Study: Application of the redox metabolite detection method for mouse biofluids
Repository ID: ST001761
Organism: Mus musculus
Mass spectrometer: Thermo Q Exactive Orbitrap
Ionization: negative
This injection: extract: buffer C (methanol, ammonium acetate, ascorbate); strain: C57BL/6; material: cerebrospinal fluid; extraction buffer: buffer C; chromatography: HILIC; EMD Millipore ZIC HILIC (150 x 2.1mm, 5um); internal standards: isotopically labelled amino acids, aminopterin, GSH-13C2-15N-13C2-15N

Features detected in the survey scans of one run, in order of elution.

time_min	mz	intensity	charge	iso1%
18.75	201.113	2.2e4	-	-
18.78	224.083	2.7e4	-	-
18.81	166.054	6.8e4	-	-
18.86	199.098	2.5e4	-	-
18.88	194.906	4.4e4	-	-
18.91	100.986	2.6e5	-	-
18.91	89.024	2.6e5	-	-
18.91	234.945	4.3e4	-	-
18.91	153.092	2.7e4	-	-
18.93	194.952	6.8e4	-	-
18.93	96.977	4.9e4	-	-
18.93	316.894	4.8e4	-	-
18.93	118.009	3.7e4	-	-
18.93	126.020	2.2e4	-	-
18.96	116.929	6.0e4	-	-
18.96	244.906	4.5e4	-	-
18.98	350.870	2.8e4	-	-
18.98	286.922	2.8e4	-	-
18.98	146.966	2.6e4	-	-
19.01	300.917	3.8e4	-	-
19.03	482.825	2.7e4	-	-
19.03	355.879	3.2e4	-	-
19.03	408.857	2.9e4	-	-
19.03	388.865	2.2e4	-	-
19.06	328.879	8.7e4	-	-
19.06	262.908	7.9e4	-	-
19.06	291.895	6.5e4	-	-
19.06	394.852	6.4e4	-	-
19.06	434.844	5.5e4	-	-
19.06	352.894	4.0e4	-	-
19.06	310.878	3.5e4	-	-
19.06	382.866	3.2e4	-	-
19.06	303.903	3.2e4	-	-
19.06	340.909	2.3e4	-	-
19.06	312.902	2.2e4	-	-
19.08	356.885	4.1e4	-	-
19.08	336.889	3.2e4	-	-
19.08	389.871	3.2e4	-	-
19.08	416.842	2.6e4	-	-
19.11	364.874	7.1e4	-	-
19.11	418.866	3.0e4	-	-
19.11	524.831	2.7e4	-	-
19.11	514.823	2.6e4	-	-
19.13	518.850	2.2e4	-	-
19.13	89.024	2.5e5	-	-
19.13	417.856	6.4e4	-	-
19.13	311.891	6.0e4	-	-
19.13	409.867	4.4e4	1	25
19.13	500.815	3.6e4	-	-
19.13	462.850	3.5e4	-	-
19.13	403.875	2.7e4	-	-
19.13	609.791	2.5e4	-	-
19.13	606.781	2.3e4	-	-
19.13	621.798	2.2e4	-	-
19.15	629.786	3.1e4	-	-
19.15	548.817	2.5e4	-	-
19.16	344.878	8.1e4	-	-
19.16	397.860	5.4e4	-	-
19.16	576.803	4.5e4	-	-
19.16	556.807	4.0e4	-	-
19.16	523.820	3.9e4	-	-
19.16	384.876	3.0e4	-	-
19.16	568.814	2.9e4	-	-
19.16	503.823	2.8e4	-	-
19.16	350.893	2.2e4	-	-
19.18	478.858	4.3e4	-	-
19.18	386.881	4.9e4	-	-
19.18	735.752	4.3e4	-	-
19.18	439.863	4.2e4	-	-
19.18	662.772	3.6e4	-	-
19.18	412.886	3.2e4	-	-
19.18	333.899	3.1e4	-	-
19.18	157.051	2.3e4	-	-
19.21	515.831	4.0e4	-	-
19.21	450.842	4.0e4	-	-
19.21	93.001	3.9e4	-	-
19.21	894.702	3.8e4	-	-
19.21	495.835	3.3e4	-	-
19.21	715.755	2.9e4	-	-
19.21	155.071	2.3e4	-	-
19.23	682.771	2.5e4	-	-
19.23	654.785	2.2e4	-	-
19.23	279.233	1.3e5	-	-
19.23	105.936	3.2e4	-	-
19.23	631.796	2.5e4	-	-
19.26	841.720	3.6e4	-	-
19.26	127.076	3.3e4	-	-
19.26	144.030	3.1e4	-	-
19.26	598.810	2.6e4	-	-
19.26	931.196	2.3e4	-	-
19.26	984.178	2.2e4	-	-
19.26	821.721	2.2e4	-	-
19.28	121.030	2.6e5	-	-
19.28	788.738	2.8e4	-	-
19.31	99.009	1.0e5	-	-
19.31	898.711	3.6e4	-	-
19.31	173.082	3.4e4	-	-
19.31	86.025	2.3e4	-	-
19.33	874.051	3.4e4	-	-
19.33	111.020	3.2e4	-	-
